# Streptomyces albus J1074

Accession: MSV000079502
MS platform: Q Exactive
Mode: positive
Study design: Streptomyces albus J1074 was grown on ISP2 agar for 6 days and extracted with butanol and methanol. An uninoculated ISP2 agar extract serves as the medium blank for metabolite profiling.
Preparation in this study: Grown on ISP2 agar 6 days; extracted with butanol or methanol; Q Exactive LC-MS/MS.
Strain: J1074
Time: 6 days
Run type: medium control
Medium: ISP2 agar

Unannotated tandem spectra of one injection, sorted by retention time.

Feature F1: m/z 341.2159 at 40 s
MZ,height
116.9664,14
171.0130,9
173.0288,35
187.0444,8
209.0653,11
211.0803,8
227.0756,12
229.0913,53
243.1071,21
251.1118,13
281.1223,5
283.1382,16
285.1538,100

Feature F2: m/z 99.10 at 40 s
MZ,height
80.9456,8
81.0705,47
87.0046,100
88.0047,69
90.9481,11
96.0097,6
97.0098,16

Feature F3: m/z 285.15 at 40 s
MZ,height
116.9664,49
130.9820,9
171.0132,20
173.0289,100
185.0288,8
187.0445,17
199.0442,7
201.0597,5
209.0651,22
211.0804,15
227.0754,19
229.0912,96
243.1068,28
251.1120,19
255.1065,7
281.1220,7
283.1381,17
285.1536,80

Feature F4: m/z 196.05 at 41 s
MZ,height
80.9456,5
98.9560,7
116.9665,100
139.9823,16
171.0133,5
173.0287,39

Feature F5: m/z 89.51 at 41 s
MZ,height
87.0046,100

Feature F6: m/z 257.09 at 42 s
MZ,height
116.9665,23
126.9507,10
140.0682,24
144.9611,100
177.9569,4
201.0238,15

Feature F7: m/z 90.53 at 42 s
MZ,height
84.9460,5
87.0048,7
88.0048,100
88.0237,21

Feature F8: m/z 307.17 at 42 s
MZ,height
115.9703,22
170.0170,10
171.0334,5
172.0325,48
186.0483,12
194.9437,7
208.0690,13
210.0846,13
226.0796,16
227.0955,5
228.0953,65
240.0951,5
242.1110,27
250.1160,17
254.1109,6
280.1264,7
282.1424,19
284.1581,100

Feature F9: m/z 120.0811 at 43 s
MZ,height
91.0547,5
92.0502,1
92.0582,3
93.0705,8
97.0081,1
102.0555,3
103.0546,25
120.0811,100

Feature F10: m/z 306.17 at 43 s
MZ,height
114.9712,21
169.0178,13
171.0334,50
183.0335,6
185.0491,11
197.0495,5
199.0644,5
207.0699,13
209.0854,13
225.0802,15
227.0960,66
239.0958,5
241.1115,23
249.1168,14
253.1117,5
279.1274,6
281.1429,17
283.1586,100

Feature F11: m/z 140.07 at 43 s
MZ,height
80.9456,6
88.9529,7
95.9739,2
98.9560,2
98.9758,5
111.9687,40
114.0894,4
116.9660,18
116.9726,3
128.9711,2
129.9790,6
140.0682,100

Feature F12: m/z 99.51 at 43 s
MZ,height
81.0705,31
83.0862,5
87.0047,9
88.0048,100
97.0100,35

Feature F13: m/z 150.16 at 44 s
MZ,height
80.9456,15
87.0271,5
98.9561,4
102.0554,14
104.0532,63
105.9634,100
116.9664,39
122.0195,5
122.0319,5
131.9299,4
133.0321,50
139.9823,17
140.9514,5

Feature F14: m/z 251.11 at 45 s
MZ,height
97.9598,5
114.9710,8
115.9702,70
129.1385,10
129.9858,10
152.0468,9
170.0168,19
172.0325,80
184.0323,5
186.0484,17
194.0535,5
194.9437,5
194.9765,5
198.0480,6
208.0696,7
224.0645,5
226.0798,19
228.0954,100

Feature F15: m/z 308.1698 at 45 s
MZ,height
116.9664,21
130.9818,5
171.0131,11
173.0287,52
185.0286,5
187.0444,12
199.0445,5
209.0651,15
211.0807,13
227.0757,15
229.0913,66
241.0916,5
243.1070,27
251.1120,17
255.1070,6
281.1223,6
283.1382,18
285.1538,100

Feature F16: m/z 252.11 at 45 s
MZ,height
80.9456,5
98.9559,8
116.9664,75
130.9819,12
142.9818,4
155.0178,4
171.0131,21
173.0288,88
185.0288,5
187.0444,17
195.0497,6
199.0446,5
209.0651,7
225.0595,4
227.0756,17
229.0913,100

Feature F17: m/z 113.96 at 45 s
MZ,height
90.9482,100
108.9586,5
113.9640,77

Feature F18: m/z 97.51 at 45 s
MZ,height
86.0071,100
88.9532,8
90.9484,45

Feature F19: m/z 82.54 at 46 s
MZ,height
80.0350,100
80.7624,9

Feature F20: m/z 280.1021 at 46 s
MZ,height
116.9664,23
126.9506,10
144.9611,100
201.0236,26
257.0862,7

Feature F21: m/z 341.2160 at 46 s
MZ,height
116.9664,13
171.0130,8
173.0288,30
187.0445,6
209.0653,9
211.0808,9
227.0756,10
229.0913,48
243.1069,21
251.1122,11
281.1217,5
283.1380,13
285.1538,100

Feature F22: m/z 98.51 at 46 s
MZ,height
87.0046,100
96.0099,4

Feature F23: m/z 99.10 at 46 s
MZ,height
80.9456,12
81.0705,40
87.0046,100
88.0048,54
90.9481,9
96.0098,5
97.0100,21

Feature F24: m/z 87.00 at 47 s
MZ,height
87.0046,100
87.0445,47
87.0814,2
87.1003,2

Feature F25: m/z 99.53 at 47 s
MZ,height
81.0705,21
87.0047,6
88.0048,100
97.0100,28

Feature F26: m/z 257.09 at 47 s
MZ,height
116.9665,28
126.9504,12
140.0682,17
144.9611,100
201.0237,18
257.0866,4

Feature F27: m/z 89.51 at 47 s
MZ,height
87.0046,100

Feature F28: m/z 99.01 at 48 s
MZ,height
80.9457,5
81.0705,23
87.0046,100
88.0047,25
90.9482,11
96.0098,6
97.0099,9

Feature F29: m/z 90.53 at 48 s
MZ,height
84.9464,7
87.0047,18
88.0048,100
88.0237,25

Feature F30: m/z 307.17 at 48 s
MZ,height
115.9702,21
129.9857,6
170.0167,12
171.0331,8
172.0326,48
184.0328,5
186.0483,11
194.9438,10
208.0693,14
210.0846,12
226.0798,14
228.0953,60
242.1108,26
250.1162,17
254.1116,6
280.1275,7
282.1426,17
284.1581,100

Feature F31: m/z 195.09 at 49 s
MZ,height
97.9598,2
109.9590,2
114.9711,2
115.9702,19
138.0662,15
138.9859,1
151.0974,1
163.0388,1
163.0752,3
172.0326,8
177.1637,2
195.0876,100

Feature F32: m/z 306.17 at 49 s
MZ,height
114.9711,24
128.9866,6
169.0176,13
171.0334,57
183.0336,5
185.0490,11
197.0492,5
207.0697,13
209.0854,13
225.0803,16
227.0960,65
241.1116,28
249.1165,14
253.1110,6
279.1270,6
281.1427,17
283.1585,100

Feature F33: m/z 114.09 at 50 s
MZ,height
90.9482,100
108.9586,7
114.0916,75

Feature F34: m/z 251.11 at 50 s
MZ,height
97.9600,6
114.9711,9
115.9702,74
129.1389,6
129.9854,10
135.0918,5
141.9856,4
152.0470,8
170.0168,22
171.0332,7
172.0324,86
184.0329,5
186.0483,19
194.9432,5
198.0482,5
208.0676,7
226.0794,20
228.0952,100

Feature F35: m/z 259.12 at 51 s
MZ,height
84.0814,16
85.9254,8
113.9639,53
118.9627,12
131.9745,12
146.9575,100
185.0424,74

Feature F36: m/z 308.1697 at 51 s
MZ,height
116.9664,21
130.9820,4
171.0131,13
173.0287,51
185.0289,5
187.0442,12
199.0445,5
209.0652,14
211.0804,13
227.0756,14
229.0912,61
241.0914,5
243.1069,29
251.1122,18
255.1067,6
281.1221,5
283.1379,19
285.1537,100

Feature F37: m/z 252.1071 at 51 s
MZ,height
80.9456,5
98.9559,8
116.9664,72
130.9819,9
142.9820,4
155.0177,4
171.0130,20
173.0287,82
185.0283,5
187.0442,18
195.0493,7
199.0443,6
209.0650,7
227.0757,17
229.0912,100

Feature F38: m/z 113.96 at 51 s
MZ,height
90.9482,100
108.9585,7
113.9639,67

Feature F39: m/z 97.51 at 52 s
MZ,height
86.0073,100
88.9529,5
90.9481,48

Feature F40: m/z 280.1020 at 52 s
MZ,height
116.9664,22
126.9506,10
144.9610,100
201.0235,24
257.0861,8

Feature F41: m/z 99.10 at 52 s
MZ,height
80.9455,24
81.0704,53
87.0046,100
88.0047,72
90.9481,11
97.0101,26

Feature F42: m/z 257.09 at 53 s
MZ,height
116.9665,24
126.9507,9
140.0682,15
144.9611,100
201.0238,18
257.0866,5

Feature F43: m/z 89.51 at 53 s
MZ,height
87.0045,100

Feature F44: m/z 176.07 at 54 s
MZ,height
97.0081,9
120.0237,4
130.0652,41
148.0757,6
158.0601,26
176.0706,100

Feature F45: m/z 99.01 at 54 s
MZ,height
80.9457,10
81.0705,22
87.0046,100
88.0047,25
90.9483,10
96.0098,5
97.0098,8

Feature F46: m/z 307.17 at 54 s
MZ,height
115.9701,22
170.0171,10
171.0334,7
172.0325,50
184.0325,5
186.0479,11
194.9435,13
198.0487,5
208.0688,12
210.0846,12
226.0795,14
228.0952,64
242.1109,27
250.1160,17
254.1110,5
280.1266,8
282.1423,18
284.1579,100

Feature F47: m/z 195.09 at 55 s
MZ,height
97.9597,1
109.9591,2
110.0716,2
114.9710,2
115.9702,26
138.0662,16
138.9859,3
151.0978,1
163.0755,3
170.0162,1
172.0325,11
177.1637,2
195.0876,100

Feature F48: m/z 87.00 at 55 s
MZ,height
84.8863,100

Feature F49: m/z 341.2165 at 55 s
MZ,height
116.9665,14
171.0129,8
173.0287,32
187.0441,6
199.0442,5
209.0654,8
211.0807,8
227.0750,11
229.0914,49
243.1067,20
251.1117,11
255.1077,5
283.1381,13
285.1538,100

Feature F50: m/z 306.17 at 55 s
MZ,height
114.9711,21
128.9866,5
169.0177,12
171.0334,48
183.0334,4
185.0491,11
197.0484,5
199.0647,4
207.0695,12
209.0849,10
225.0804,14
227.0959,62
239.0967,5
241.1116,28
249.1164,14
279.1269,6
281.1429,15
283.1585,100

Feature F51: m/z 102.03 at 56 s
MZ,height
84.0531,8
85.0290,7
88.0238,9
90.0010,6
97.0080,100

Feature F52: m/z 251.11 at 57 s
MZ,height
97.9598,6
114.9711,8
115.9702,73
129.1388,5
129.9857,11
152.0466,7
170.0170,18
171.0331,6
172.0325,86
184.0330,5
186.0480,18
194.0535,6
194.9432,6
208.0683,7
226.0795,15
228.0953,100

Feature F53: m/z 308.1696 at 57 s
MZ,height
116.9664,23
130.9820,5
171.0131,12
173.0287,56
185.0287,6
187.0443,12
199.0442,5
209.0651,14
211.0808,12
227.0756,15
229.0913,67
241.0908,5
243.1070,27
251.1120,16
255.1065,5
281.1225,7
283.1382,16
285.1537,100

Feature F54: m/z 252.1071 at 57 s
MZ,height
80.9457,5
98.9559,8
116.9664,78
130.9819,11
142.9815,5
155.0177,4
171.0130,21
173.0287,88
185.0287,5
187.0444,19
195.0495,6
199.0444,5
209.0648,7
227.0755,20
229.0912,100

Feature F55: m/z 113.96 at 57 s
MZ,height
90.9482,100
108.9587,7
113.9639,68

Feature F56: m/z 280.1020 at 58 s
MZ,height
116.9664,21
126.9507,11
144.9611,100
201.0237,24
257.0861,7

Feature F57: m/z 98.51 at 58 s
MZ,height
87.0046,100
96.0098,4

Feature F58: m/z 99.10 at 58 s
MZ,height
80.9457,23
81.0705,50
87.0046,100
88.0048,59
90.9483,13
96.0098,8
97.0100,24

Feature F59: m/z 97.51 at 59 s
MZ,height
86.0071,100
88.9527,9
90.9484,26

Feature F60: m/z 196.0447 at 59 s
MZ,height
80.9456,6
98.9559,9
116.9664,100
139.9821,13
171.0129,6
173.0287,42

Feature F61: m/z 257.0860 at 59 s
MZ,height
116.9663,21
126.9503,7
140.0681,15
144.9610,100
201.0233,17

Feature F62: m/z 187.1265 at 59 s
MZ,height
83.0861,16
88.0221,100
90.9481,5
105.9350,14
111.0442,5
113.9640,26
116.9520,53
117.9601,32
118.9676,20
119.9753,26
128.9510,42
134.9624,7
145.9546,6
146.9611,17
163.9086,14
163.9398,23
163.9649,7
187.1264,75

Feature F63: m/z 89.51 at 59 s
MZ,height
87.0046,100

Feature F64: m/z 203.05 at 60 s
MZ,height
84.9602,8
86.0969,5
119.0864,4
132.1016,5
147.1166,7
203.0526,100

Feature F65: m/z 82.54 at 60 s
MZ,height
80.0350,100

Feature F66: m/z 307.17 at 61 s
MZ,height
115.9703,20
129.9855,5
170.0169,11
171.0330,7
172.0326,46
184.0330,6
186.0478,9
194.9432,17
208.0685,12
210.0851,12
226.0797,16
228.0953,55
242.1108,24
250.1156,14
254.1112,5
280.1276,5
282.1428,17
284.1582,100

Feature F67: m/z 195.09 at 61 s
MZ,height
97.9598,3
110.0717,2
114.9712,4
115.9702,42
129.9859,2
138.0662,14
138.9861,5
151.0977,2
153.0013,2
163.0754,2
170.0172,2
172.0325,17
177.1640,2
195.0877,100

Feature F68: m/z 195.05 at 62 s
MZ,height
97.9597,7
114.9714,5
115.9702,100
129.9859,5
138.0662,28
138.9857,11
153.0021,4
163.0754,5
170.0169,6
172.0325,42

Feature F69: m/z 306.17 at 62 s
MZ,height
114.9711,20
169.0183,12
171.0335,54
185.0494,10
207.0704,14
209.0851,13
225.0795,15
227.0961,69
239.0962,7
241.1119,33
249.1169,17
261.1161,5
279.1268,6
281.1430,19
283.1585,100

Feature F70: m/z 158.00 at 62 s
MZ,height
97.0081,23
102.0919,4
106.9923,83
111.9686,20
125.0027,100
139.9636,4
158.0028,5

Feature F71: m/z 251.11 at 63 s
MZ,height
97.9600,4
114.9712,10
115.9703,68
129.1387,6
129.9860,11
152.0470,7
170.0169,21
171.0333,5
172.0325,79
184.0333,5
186.0482,16
194.0534,7
194.9434,11
208.0691,6
226.0794,14
228.0953,100

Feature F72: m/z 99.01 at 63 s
MZ,height
80.9456,13
81.0705,21
87.0046,100
88.0047,28
90.9481,12
96.0098,7
97.0098,7

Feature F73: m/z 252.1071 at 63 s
MZ,height
80.9456,5
98.9559,8
116.9664,79
130.9819,11
142.9816,5
171.0130,20
173.0287,87
185.0288,6
187.0444,20
195.0493,7
199.0445,6
209.0649,6
227.0757,16
229.0912,100

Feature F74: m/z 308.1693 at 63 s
MZ,height
116.9664,22
130.9818,6
171.0130,12
173.0287,54
187.0443,11
199.0444,5
201.0599,5
209.0651,13
211.0806,13
227.0756,16
229.0912,60
241.0913,5
243.1069,29
251.1119,17
255.1066,5
281.1225,6
283.1382,16
285.1537,100
